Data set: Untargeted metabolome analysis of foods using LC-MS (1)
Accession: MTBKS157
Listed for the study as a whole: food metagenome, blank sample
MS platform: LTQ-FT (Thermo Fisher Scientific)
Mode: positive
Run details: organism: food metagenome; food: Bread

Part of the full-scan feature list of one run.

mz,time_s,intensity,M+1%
1007.185,2240,5.2e4,-
1221.392,2240,4.2e4,-
1038.232,2240,3.7e4,135
1409.057,2240,3.3e4,-
1006.705,2240,2.6e4,-
1014.318,2240,2.3e4,-
779.426,2240,2.3e4,-
1174.714,2242,9.1e4,-
1029.622,2242,5.2e4,-
880.786,2242,4.9e4,-
1029.179,2242,4.4e4,-
1029.904,2242,3.6e4,-
1200.885,2242,2.9e4,-
1248.071,2242,2.5e4,-
1052.770,2242,2.3e4,-
1023.759,2244,9.0e4,-
1046.908,2244,6.0e4,-
1001.606,2244,5.6e4,-
1029.336,2244,5.0e4,-
789.206,2244,4.4e4,-
1046.765,2244,3.8e4,-
1353.990,2244,2.8e4,-
1052.626,2244,2.7e4,-
1052.481,2244,2.5e4,-
1002.611,2245,1.0e5,-
1023.613,2245,8.6e4,-
690.553,2245,8.2e4,-
1166.525,2245,6.0e4,-
880.662,2245,5.1e4,-
1024.176,2245,3.8e4,-
1042.907,2245,3.8e4,-
881.036,2245,3.7e4,-
424.963,2245,3.5e4,-
1407.853,2245,3.3e4,-
1173.641,2245,3.3e4,-
1221.060,2245,3.2e4,-
1070.201,2245,3.1e4,-
1193.709,2245,3.1e4,251
460.375,2245,3.0e4,-
1001.752,2245,3.0e4,-
